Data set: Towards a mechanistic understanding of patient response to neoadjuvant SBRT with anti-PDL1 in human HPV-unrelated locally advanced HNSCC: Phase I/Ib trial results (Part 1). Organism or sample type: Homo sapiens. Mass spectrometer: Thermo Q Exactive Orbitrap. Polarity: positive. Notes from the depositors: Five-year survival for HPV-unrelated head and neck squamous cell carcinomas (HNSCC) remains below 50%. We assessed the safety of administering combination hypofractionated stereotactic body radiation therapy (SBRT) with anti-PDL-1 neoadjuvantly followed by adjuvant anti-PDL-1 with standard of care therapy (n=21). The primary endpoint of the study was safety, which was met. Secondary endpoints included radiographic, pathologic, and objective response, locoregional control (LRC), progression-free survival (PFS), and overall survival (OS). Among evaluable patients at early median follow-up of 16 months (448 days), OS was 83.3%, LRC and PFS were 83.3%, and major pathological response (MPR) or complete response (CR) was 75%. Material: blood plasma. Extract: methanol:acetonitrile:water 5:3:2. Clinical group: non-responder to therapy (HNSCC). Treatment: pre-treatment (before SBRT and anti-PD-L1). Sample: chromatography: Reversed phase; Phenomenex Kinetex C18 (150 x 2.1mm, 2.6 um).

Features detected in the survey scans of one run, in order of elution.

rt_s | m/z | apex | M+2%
209 | 113.060 | 4.0e4 | -
209 | 89.507 | 3.6e4 | -
209 | 211.119 | 2.6e4 | -
209 | 87.045 | 2.1e4 | -
209 | 299.258 | 2.0e4 | -
209 | 205.017 | 1.9e4 | -
210 | 130.533 | 3.0e4 | -
210 | 748.583 | 2.8e4 | -
210 | 83.082 | 2.6e4 | -
210 | 254.247 | 2.3e4 | -
210 | 136.074 | 6.8e4 | -
210 | 204.124 | 5.6e4 | -
210 | 147.079 | 4.9e4 | -
210 | 121.040 | 2.9e4 | -
210 | 212.093 | 2.6e4 | -
210 | 158.154 | 2.0e4 | -
210 | 125.047 | 1.8e4 | -
210 | 228.232 | 1.8e4 | -
210 | 297.242 | 1.7e4 | -
210 | 102.092 | 1.1e5 | -
210 | 355.069 | 6.5e4 | -
210 | 146.117 | 5.3e4 | -
210 | 206.140 | 3.5e4 | -
210 | 191.129 | 3.3e4 | -
210 | 208.155 | 3.0e4 | -
210 | 122.097 | 2.9e4 | -
210 | 142.134 | 2.6e4 | -
210 | 259.130 | 2.0e4 | -
210 | 119.046 | 1.7e4 | -
210 | 281.164 | 1.6e4 | -
211 | 104.107 | 3.1e5 | -
211 | 105.043 | 2.8e5 | -
211 | 167.129 | 8.9e4 | -
211 | 192.124 | 6.3e4 | -
211 | 88.096 | 2.1e4 | -
211 | 150.128 | 1.7e4 | -
211 | 139.123 | 4.9e4 | -
211 | 240.232 | 2.7e4 | -
211 | 127.123 | 2.6e4 | -
211 | 173.078 | 2.4e4 | -
211 | 96.081 | 2.1e4 | -
211 | 123.069 | 2.0e4 | -
211 | 139.074 | 3.0e5 | -
211 | 99.075 | 8.4e4 | -
211 | 198.087 | 7.7e4 | -
211 | 113.060 | 5.9e4 | -
211 | 165.983 | 5.2e4 | -
211 | 125.084 | 4.8e4 | -
211 | 137.095 | 3.3e4 | -
211 | 166.080 | 3.0e4 | -
211 | 138.055 | 2.8e4 | -
211 | 224.011 | 2.3e4 | -
211 | 611.166 | 2.3e4 | -
212 | 192.100 | 3.3e4 | -
212 | 114.030 | 2.7e4 | -
212 | 155.056 | 2.5e4 | -
212 | 178.080 | 2.4e4 | -
212 | 241.074 | 2.2e4 | -
212 | 336.325 | 9.7e4 | -
212 | 139.988 | 1.8e4 | -
212 | 142.050 | 1.7e4 | -
212 | 164.095 | 2.6e4 | -
213 | 97.053 | 5.4e4 | -
213 | 85.029 | 3.4e4 | -
213 | 108.045 | 2.8e4 | -
213 | 178.990 | 2.8e4 | -
213 | 86.024 | 1.9e4 | -
213 | 114.079 | 2.8e4 | -
213 | 269.211 | 1.7e4 | -
214 | 585.270 | 2.4e5 | -
214 | 584.262 | 9.5e4 | -
214 | 299.139 | 7.5e4 | -
214 | 155.069 | 4.7e4 | -
214 | 83.081 | 4.2e4 | -
214 | 222.098 | 4.0e4 | -
214 | 126.074 | 3.6e4 | -
214 | 157.097 | 2.3e4 | -
214 | 164.105 | 2.3e4 | -
214 | 145.050 | 1.9e4 | -
214 | 164.056 | 1.8e4 | -
214 | 184.108 | 1.6e4 | -
214 | 248.058 | 1.5e4 | -
214 | 82.042 | 5.0e4 | -
214 | 143.081 | 4.5e4 | -
214 | 70.030 | 4.0e4 | -
214 | 137.107 | 2.6e4 | -
214 | 87.045 | 2.5e4 | -
214 | 201.096 | 2.4e4 | -
214 | 83.041 | 2.1e4 | -
214 | 170.081 | 1.8e4 | -
214 | 137.065 | 1.6e4 | -
214 | 215.128 | 2.3e4 | -
214 | 595.155 | 2.2e4 | -
214 | 154.093 | 1.9e4 | -
215 | 369.351 | 2.2e5 | -
215 | 806.567 | 7.8e4 | -
215 | 391.283 | 5.5e4 | -
215 | 785.586 | 4.2e4 | -
215 | 703.572 | 3.4e4 | -
215 | 748.582 | 3.2e4 | -
215 | 108.081 | 2.8e4 | -
216 | 97.064 | 2.5e5 | -
216 | 165.090 | 8.3e4 | -
216 | 212.093 | 2.4e4 | -
216 | 148.050 | 2.3e4 | -
216 | 221.139 | 2.2e4 | -
216 | 164.101 | 2.5e5 | -
216 | 136.022 | 5.5e4 | -
216 | 66.035 | 3.9e4 | -
216 | 168.113 | 3.5e4 | -
216 | 112.040 | 3.3e4 | -
216 | 86.074 | 2.6e4 | -
216 | 227.154 | 2.2e4 | -
216 | 84.058 | 2.7e5 | -
216 | 200.093 | 2.3e5 | -
216 | 140.045 | 2.3e5 | -
216 | 129.066 | 1.8e5 | -
216 | 88.076 | 1.4e5 | -
216 | 115.087 | 1.3e5 | -
216 | 73.040 | 1.3e5 | -
216 | 102.075 | 1.1e5 | -
216 | 139.050 | 8.4e4 | -
216 | 88.040 | 8.4e4 | -
216 | 73.053 | 7.5e4 | -
216 | 103.051 | 7.3e4 | -
216 | 114.092 | 6.6e4 | -
216 | 158.092 | 5.9e4 | -
216 | 183.087 | 5.7e4 | -
216 | 207.087 | 5.5e4 | -
216 | 232.119 | 5.2e4 | -
216 | 168.040 | 5.0e4 | -
216 | 128.071 | 4.4e4 | -
216 | 127.074 | 3.7e4 | -
216 | 161.078 | 3.3e4 | -
216 | 156.113 | 3.3e4 | -
216 | 129.102 | 3.3e4 | -
216 | 537.148 | 3.2e4 | -
216 | 152.070 | 2.5e4 | -
216 | 159.113 | 2.3e4 | -
216 | 217.096 | 2.1e4 | -
217 | 100.051 | 3.2e5 | -
217 | 111.056 | 3.0e5 | -
217 | 126.066 | 2.9e5 | -
217 | 153.089 | 2.6e5 | -
217 | 127.087 | 2.3e5 | -
217 | 123.067 | 2.2e5 | -
217 | 98.048 | 2.2e5 | -
217 | 202.108 | 2.0e5 | -
217 | 97.040 | 2.0e5 | -
217 | 156.077 | 1.9e5 | -
217 | 177.113 | 1.7e5 | -
217 | 86.061 | 1.6e5 | -
217 | 191.092 | 1.6e5 | -
217 | 82.066 | 1.6e5 | -
217 | 102.055 | 1.6e5 | -
217 | 92.035 | 1.5e5 | -
217 | 154.061 | 1.3e5 | -
217 | 220.119 | 1.1e5 | -
217 | 151.061 | 1.0e5 | -
217 | 117.030 | 1.0e5 | -
217 | 121.076 | 9.9e4 | -
217 | 156.040 | 9.6e4 | -
217 | 190.108 | 9.4e4 | -
217 | 133.063 | 8.8e4 | -
217 | 116.071 | 8.0e4 | -
217 | 133.061 | 7.8e4 | -
217 | 145.061 | 7.5e4 | -
217 | 131.045 | 6.9e4 | -
217 | 116.082 | 6.7e4 | -
217 | 157.061 | 6.4e4 | -
217 | 114.055 | 6.3e4 | -
217 | 207.124 | 6.2e4 | -
217 | 170.092 | 5.9e4 | -
217 | 111.067 | 5.8e4 | -
217 | 100.027 | 5.8e4 | -
217 | 186.077 | 5.5e4 | -
217 | 130.061 | 5.5e4 | -
217 | 216.124 | 5.1e4 | -
217 | 116.058 | 5.0e4 | -
217 | 73.077 | 4.8e4 | -
217 | 149.090 | 4.6e4 | -
217 | 152.045 | 4.3e4 | -
217 | 197.067 | 4.1e4 | -
217 | 158.056 | 4.1e4 | -
217 | 104.071 | 4.0e4 | -
217 | 215.104 | 3.9e4 | -
217 | 119.082 | 3.8e4 | -
217 | 153.066 | 3.7e4 | -
217 | 147.079 | 3.6e4 | -
217 | 144.077 | 3.6e4 | -
217 | 255.231 | 3.6e4 | -
217 | 201.101 | 3.4e4 | -
217 | 230.103 | 3.2e4 | -
217 | 167.930 | 3.0e4 | -
217 | 185.082 | 2.8e4 | -
217 | 94.041 | 2.8e4 | -
217 | 142.134 | 2.8e4 | -
217 | 109.051 | 2.6e4 | -
217 | 158.071 | 2.6e4 | -
217 | 91.051 | 2.5e4 | -
217 | 134.045 | 2.5e4 | -
217 | 175.085 | 2.5e4 | -
217 | 668.175 | 2.4e4 | -
217 | 136.070 | 2.3e4 | -
217 | 208.083 | 2.2e4 | -
217 | 160.080 | 2.1e4 | -
217 | 114.066 | 2.5e5 | -
217 | 163.061 | 1.2e5 | -
217 | 123.092 | 9.0e4 | -
217 | 142.097 | 7.5e4 | -
217 | 139.086 | 6.8e4 | -
217 | 126.030 | 6.4e4 | -
217 | 117.022 | 6.0e4 | -
217 | 114.103 | 5.9e4 | -
217 | 185.941 | 5.9e4 | -
217 | 67.030 | 5.2e4 | -
217 | 194.140 | 5.1e4 | -
217 | 70.041 | 4.4e4 | -
217 | 225.060 | 4.3e4 | -
217 | 279.159 | 4.3e4 | -
217 | 144.102 | 3.8e4 | -
217 | 86.072 | 3.7e4 | -
217 | 181.144 | 3.7e4 | -
217 | 271.226 | 2.9e4 | -
217 | 322.077 | 2.4e4 | -
217 | 131.533 | 2.2e4 | -
217 | 131.053 | 1.9e4 | -
217 | 180.076 | 9.9e4 | -
217 | 178.108 | 8.8e4 | -
217 | 166.134 | 3.1e4 | -
217 | 135.092 | 2.0e4 | -
218 | 193.108 | 1.9e5 | -
218 | 150.102 | 1.7e5 | -
218 | 136.050 | 1.4e5 | -
218 | 214.108 | 6.4e4 | -
218 | 118.065 | 5.0e4 | -
218 | 241.119 | 4.6e4 | -
218 | 146.117 | 4.5e4 | -
218 | 192.088 | 4.4e4 | -
218 | 216.088 | 4.0e4 | -
218 | 209.103 | 3.5e4 | -
218 | 155.056 | 3.4e4 | -
218 | 143.045 | 3.4e4 | -
218 | 231.135 | 3.1e4 | -
218 | 203.112 | 3.1e4 | -
218 | 254.247 | 2.8e4 | -
218 | 109.102 | 2.5e4 | -
218 | 217.119 | 2.5e4 | -
218 | 248.058 | 2.2e4 | -
218 | 228.124 | 2.2e4 | -
218 | 213.088 | 2.0e4 | -
218 | 103.087 | 3.7e4 | -
218 | 83.037 | 3.2e4 | -
218 | 128.082 | 8.9e4 | -
218 | 149.023 | 5.1e4 | -
218 | 106.050 | 4.0e4 | -
218 | 147.079 | 3.7e4 | -
218 | 106.053 | 3.0e4 | -
218 | 180.113 | 2.9e4 | -
218 | 81.053 | 2.7e4 | -
218 | 158.154 | 1.9e4 | -
219 | 130.050 | 2.7e5 | -
219 | 151.098 | 2.6e5 | -
219 | 112.051 | 2.4e5 | -
219 | 82.053 | 2.2e5 | -
219 | 147.066 | 2.1e5 | -
219 | 188.093 | 1.5e5 | -
219 | 176.093 | 1.3e5 | -
219 | 111.079 | 1.1e5 | -
219 | 149.095 | 1.0e5 | -
219 | 73.072 | 8.4e4 | -
219 | 162.085 | 8.2e4 | -
219 | 153.077 | 7.7e4 | -
219 | 122.059 | 7.1e4 | -
219 | 121.059 | 6.9e4 | -
219 | 141.102 | 6.4e4 | -
219 | 82.029 | 5.4e4 | -
219 | 227.104 | 4.6e4 | -
219 | 189.077 | 4.6e4 | -
219 | 149.045 | 4.4e4 | -
219 | 178.072 | 3.8e4 | -
219 | 202.072 | 3.4e4 | -
219 | 259.130 | 2.9e4 | -
219 | 139.106 | 2.4e4 | -
219 | 92.037 | 2.2e4 | -
219 | 374.098 | 2.1e4 | -
219 | 199.180 | 2.0e4 | -
219 | 94.053 | 3.2e5 | -
219 | 112.063 | 2.8e5 | -
219 | 118.050 | 2.2e5 | -
219 | 108.069 | 7.4e4 | -
219 | 82.042 | 6.7e4 | -
219 | 187.098 | 6.4e4 | -
219 | 162.066 | 5.9e4 | -
219 | 79.042 | 5.7e4 | -
219 | 97.053 | 5.5e4 | -
219 | 113.060 | 4.9e4 | -
219 | 86.037 | 4.1e4 | -
219 | 148.074 | 4.0e4 | -
219 | 155.118 | 3.8e4 | -
219 | 83.074 | 3.6e4 | -
219 | 154.086 | 2.5e4 | -
219 | 179.129 | 5.1e4 | -
219 | 164.093 | 3.7e4 | -
220 | 128.118 | 2.4e5 | -
220 | 153.113 | 2.0e5 | -
220 | 99.092 | 1.9e5 | -
220 | 70.066 | 1.9e5 | -
220 | 165.113 | 1.6e5 | -
220 | 113.108 | 1.5e5 | -
220 | 111.075 | 6.5e4 | -
220 | 112.095 | 4.3e4 | -
220 | 173.078 | 3.3e4 | -
220 | 127.106 | 3.2e4 | -
220 | 227.154 | 2.6e4 | -
220 | 205.017 | 1.9e4 | -
220 | 72.082 | 1.5e5 | -
220 | 152.070 | 2.3e4 | -
221 | 127.039 | 4.9e4 | -
221 | 133.051 | 8.9e4 | -
221 | 190.071 | 8.5e4 | -
221 | 158.081 | 2.0e4 | -
221 | 80.050 | 3.1e5 | -
221 | 164.082 | 1.3e5 | -
221 | 445.119 | 1.2e5 | -
221 | 105.045 | 1.2e5 | -
221 | 93.045 | 1.2e5 | -
221 | 173.082 | 1.2e5 | -
221 | 159.066 | 1.1e5 | -
221 | 178.990 | 9.6e4 | -
221 | 146.071 | 8.6e4 | -
221 | 138.995 | 7.8e4 | -
221 | 174.077 | 7.5e4 | -
221 | 109.064 | 6.6e4 | -
221 | 165.983 | 6.6e4 | -
221 | 224.011 | 6.5e4 | -
221 | 463.130 | 6.3e4 | -
221 | 110.084 | 6.1e4 | -
221 | 141.959 | 5.2e4 | -
221 | 162.077 | 4.7e4 | -
221 | 220.083 | 4.5e4 | -
221 | 142.110 | 4.2e4 | -
221 | 245.114 | 4.1e4 | -
221 | 169.977 | 3.9e4 | -
221 | 160.087 | 3.9e4 | -
221 | 178.097 | 3.8e4 | -
221 | 133.076 | 3.6e4 | -
221 | 668.175 | 2.9e4 | -
221 | 239.103 | 2.9e4 | -
221 | 269.211 | 2.4e4 | -
221 | 170.096 | 2.4e4 | -
221 | 611.166 | 1.9e4 | -
222 | 182.092 | 7.3e4 | -
222 | 82.639 | 6.3e4 | -
222 | 83.487 | 5.8e4 | -
222 | 96.081 | 2.7e4 | -
222 | 206.067 | 2.3e4 | -
222 | 243.135 | 2.3e4 | -
222 | 268.263 | 2.1e4 | -
222 | 228.124 | 1.8e4 | -
222 | 165.077 | 3.1e5 | -
222 | 135.066 | 2.8e5 | -
222 | 87.056 | 2.8e5 | -
222 | 218.103 | 2.7e5 | -
222 | 142.061 | 2.4e5 | -
222 | 195.087 | 1.5e5 | -
222 | 168.077 | 1.3e5 | -
222 | 127.050 | 1.3e5 | -
222 | 79.030 | 1.1e5 | -
222 | 100.076 | 9.9e4 | -
222 | 172.071 | 8.9e4 | -
222 | 96.064 | 8.6e4 | -
222 | 106.040 | 7.2e4 | -
222 | 593.157 | 6.1e4 | -
222 | 128.045 | 6.0e4 | -
222 | 170.056 | 5.2e4 | -
222 | 126.079 | 4.3e4 | -
222 | 124.063 | 3.9e4 | -
222 | 116.046 | 3.5e4 | -
222 | 234.098 | 3.3e4 | -
222 | 114.030 | 2.9e4 | -
222 | 299.258 | 2.9e4 | -
222 | 115.076 | 2.5e4 | -
222 | 108.081 | 2.5e4 | -
222 | 71.025 | 2.3e4 | -
222 | 208.083 | 2.1e4 | -
222 | 97.072 | 1.9e4 | -
222 | 264.090 | 1.9e4 | -
222 | 98.097 | 1.7e4 | -
222 | 177.077 | 2.8e5 | -
222 | 150.066 | 2.2e5 | -
222 | 123.075 | 1.7e5 | -
222 | 123.079 | 1.5e5 | -
222 | 206.103 | 1.2e5 | -
222 | 178.085 | 1.2e5 | -
222 | 162.090 | 9.0e4 | -
222 | 80.038 | 6.3e4 | -
222 | 125.058 | 4.7e4 | -
222 | 169.072 | 4.4e4 | -
222 | 283.263 | 3.6e4 | -
